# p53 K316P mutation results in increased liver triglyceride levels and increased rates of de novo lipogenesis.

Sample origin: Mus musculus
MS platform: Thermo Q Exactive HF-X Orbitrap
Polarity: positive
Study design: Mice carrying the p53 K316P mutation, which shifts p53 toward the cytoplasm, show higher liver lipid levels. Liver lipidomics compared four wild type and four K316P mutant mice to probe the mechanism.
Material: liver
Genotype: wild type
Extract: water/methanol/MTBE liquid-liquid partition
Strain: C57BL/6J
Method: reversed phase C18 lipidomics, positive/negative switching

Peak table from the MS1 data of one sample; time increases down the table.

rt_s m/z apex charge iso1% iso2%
858 1784.494 1.0e7 1 109 95
858 269.226 9.5e6 - - -
858 1805.550 9.2e6 1 131 107
858 1760.488 7.1e6 - - -
858 495.441 6.9e6 - - -
858 1831.573 5.6e6 - - -
859 759.723 2.8e7 - - -
859 939.817 1.7e7 - - -
859 962.816 1.4e7 1 74 -
859 866.833 9.8e6 - - -
859 941.834 6.9e6 - - -
859 1027.853 6.5e6 - - -
859 655.561 6.2e6 - - -
862 523.473 3.1e7 - - -
862 971.883 1.3e7 - - -
864 796.739 1.7e7 1 47 -
864 1785.574 1.3e7 - - -
864 1679.511 1.2e7 1 133 74
864 265.253 6.8e6 - - -
865 339.289 1.7e7 - - -
865 313.274 1.6e7 - - -
865 865.767 1.6e7 1 52 -
865 263.237 1.3e7 - - -
866 831.742 1.4e7 1 76 -
866 527.483 8.4e6 - - -
866 524.476 5.9e6 - - -
869 1002.850 3.1e7 1 68 -
869 1783.569 1.6e7 1 100 -
870 970.878 2.2e7 - - -
870 1736.496 1.7e7 1 128 72
870 955.775 1.7e7 - - -
870 981.789 1.3e7 1 43 -
870 1762.511 1.2e7 1 129 86
870 949.806 8.8e6 - - -
870 1810.594 7.1e6 - - -
870 1710.478 6.7e6 - - -
870 1574.430 3.5e6 - - -
872 958.877 3.3e7 1 76 -
872 679.566 2.9e7 1 47 21
872 938.817 2.9e7 1 77 -
872 1647.450 2.7e7 1 137 -
872 921.730 2.1e7 1 53 -
872 929.759 1.8e7 1 83 -
872 623.504 1.8e7 1 39 -
872 984.895 1.6e7 1 82 -
872 996.895 1.4e7 - - -
872 1010.912 1.2e7 - - -
872 597.488 1.1e7 1 40 -
872 1788.528 8.4e6 1 125 90
872 650.524 6.1e6 - - -
872 647.504 5.8e6 - - -
872 1814.539 5.4e6 - - -
872 1836.604 4.1e6 - - -
872 369.428 2.7e6 - - -
873 1079.947 3.2e7 1 77 27
873 922.786 3.1e7 - - -
873 961.821 1.7e7 1 79 31
873 1022.911 8.4e6 1 61 -
873 968.862 7.5e6 1 67 -
873 933.865 7.4e6 - - -
873 1036.928 5.9e6 - - -
873 1745.559 5.7e6 1 119 -
873 587.541 4.9e6 - - -
873 827.709 3.2e6 - - -
875 920.773 3.0e7 1 48 -
875 537.488 2.9e7 1 31 -
875 810.756 2.7e7 1 43 -
875 919.771 2.4e7 - - -
875 877.727 1.8e7 1 52 -
875 871.769 1.7e7 - - -
875 870.753 1.6e7 - - -
875 903.742 1.2e7 1 68 -
875 973.765 1.0e7 1 46 -
875 383.368 8.0e6 - - -
875 561.524 6.8e6 - - -
875 895.867 6.5e6 - - -
875 841.724 6.4e6 - - -
875 561.488 6.0e6 - - -
875 842.730 6.0e6 - - -
875 587.503 5.7e6 - - -
875 1028.867 5.3e6 - - -
875 643.565 5.0e6 - - -
875 1752.518 4.6e6 - - -
875 1777.531 4.3e6 - - -
875 1184.840 4.1e6 - - -
875 786.601 3.0e6 - - -
875 820.741 3.0e6 - - -
876 1005.868 2.3e7 - - -
876 868.847 2.2e7 1 52 -
876 983.803 1.7e7 1 72 -
876 964.831 1.0e7 1 72 -
876 847.757 8.6e6 - - -
876 740.677 7.0e6 1 55 -
876 946.787 6.6e6 1 52 -
876 886.859 5.5e6 - - -
876 883.718 5.5e6 - - -
876 1009.822 4.1e6 1 72 -
877 947.745 2.1e7 - - -
877 843.837 1.7e7 - - -
877 997.901 9.5e6 - - -
